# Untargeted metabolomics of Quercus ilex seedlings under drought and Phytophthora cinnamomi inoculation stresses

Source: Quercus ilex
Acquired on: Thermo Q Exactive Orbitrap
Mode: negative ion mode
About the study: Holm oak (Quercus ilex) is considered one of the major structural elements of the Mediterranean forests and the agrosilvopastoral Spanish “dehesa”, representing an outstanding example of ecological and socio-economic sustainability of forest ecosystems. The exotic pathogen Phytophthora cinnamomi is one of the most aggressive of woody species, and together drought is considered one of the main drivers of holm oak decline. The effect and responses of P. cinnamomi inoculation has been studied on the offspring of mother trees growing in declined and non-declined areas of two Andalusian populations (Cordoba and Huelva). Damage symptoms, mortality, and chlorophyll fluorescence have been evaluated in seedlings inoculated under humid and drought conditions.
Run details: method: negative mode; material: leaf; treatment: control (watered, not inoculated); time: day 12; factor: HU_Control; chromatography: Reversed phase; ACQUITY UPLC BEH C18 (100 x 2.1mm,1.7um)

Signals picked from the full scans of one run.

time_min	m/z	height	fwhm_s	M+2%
5.58	463.086	7.8e5	3	-
5.58	113.556	7.6e5	2	-
5.58	112.419	7.6e5	3	-
5.58	359.134	3.2e6	3	-
5.58	477.197	1.5e6	3	-
5.58	394.170	7.5e5	3	-
5.59	581.223	6.5e6	3	7
5.59	645.109	1.1e6	3	-
5.59	565.228	3.9e6	3	7
5.59	611.234	3.3e6	3	9
5.59	559.218	8.2e5	3	-
5.60	485.188	2.2e6	3	-
5.60	393.176	4.1e6	3	-
5.60	110.976	2.8e6	15	-
5.60	307.139	2.7e6	3	-
5.60	435.129	1.4e6	3	-
5.60	605.206	1.3e6	3	-
5.61	507.169	7.8e6	3	4
5.61	551.213	5.2e6	3	-
5.61	471.187	3.8e6	3	-
5.61	491.153	3.3e6	3	-
5.61	539.174	2.5e6	3	15
5.61	431.149	8.2e5	3	-
5.61	461.158	8.2e5	2	21
5.61	112.982	3.4e6	3	-
5.61	259.110	2.0e6	2	31
5.61	505.208	1.4e6	3	-
5.61	337.127	9.7e5	3	-
5.62	377.161	3.7e6	3	-
5.62	78.959	2.4e6	7	-
5.62	368.056	1.3e6	2	-
5.62	463.255	1.1e6	3	-
5.62	179.108	9.9e5	3	-
5.62	112.982	2.8e6	4	-
5.62	471.166	1.1e6	3	-
5.63	521.166	2.6e6	3	-
5.63	593.206	1.6e6	3	-
5.63	535.218	4.7e6	3	-
5.63	479.213	2.3e6	4	-
5.63	423.166	2.3e6	3	-
5.63	539.234	2.0e6	4	-
5.63	511.239	1.4e6	4	-
5.63	523.182	7.9e5	3	-
5.64	569.187	2.6e6	3	15
5.64	489.125	1.1e6	3	-
5.64	136.991	1.0e6	3	-
5.64	555.207	9.0e5	3	-
5.64	113.989	7.5e6	4	-
5.65	489.161	1.3e6	3	-
5.65	154.973	1.1e6	9	-
5.65	113.555	7.7e5	6	-
5.65	451.103	3.2e6	3	-
5.65	551.177	3.1e6	3	-
5.65	375.166	1.8e6	3	-
5.65	747.271	9.4e5	3	-
5.65	515.175	9.0e5	3	-
5.65	565.096	8.5e5	3	-
5.65	591.265	8.0e5	3	-
5.65	879.214	7.7e5	4	-
5.66	435.223	5.1e6	3	4
5.66	503.211	2.1e6	2	-
5.66	399.129	1.7e6	3	-
5.66	431.156	1.6e6	3	-
5.66	589.190	8.3e5	6	-
5.67	567.208	6.8e6	2	7
5.67	467.117	2.4e6	3	-
5.67	521.202	2.1e6	2	-
5.67	166.994	1.5e6	10	-
5.67	499.180	1.2e6	3	-
5.67	551.234	1.2e6	6	-
5.67	635.195	1.0e6	2	-
5.67	152.978	7.7e5	10	-
5.67	495.208	4.2e6	4	-
5.67	447.093	1.1e6	3	-
5.67	563.195	9.7e5	3	-
5.67	477.067	7.8e5	4	-
5.68	597.218	2.5e6	3	8
5.68	449.203	1.9e6	4	-
5.68	501.161	1.4e6	3	-
5.68	227.129	8.1e5	3	-
5.68	112.419	7.6e5	8	-
5.69	359.134	3.5e6	3	-
5.69	509.163	1.5e6	3	-
5.69	539.153	1.0e6	3	-
5.69	505.207	6.8e6	3	-
5.69	619.200	4.0e6	2	7
5.69	431.059	3.9e6	3	4
5.69	317.066	2.6e6	3	-
5.69	361.093	2.3e6	3	-
5.69	555.223	2.1e6	4	-
5.69	603.184	1.6e6	3	-
5.69	433.170	1.4e6	3	-
5.69	461.072	1.3e6	3	-
5.69	403.161	1.1e6	3	-
5.69	541.184	1.0e6	3	32
5.70	521.166	2.8e6	3	-
5.70	525.197	2.2e6	3	-
5.70	113.989	7.5e6	5	-
5.70	165.092	7.9e5	3	-
5.71	433.114	9.3e5	4	-
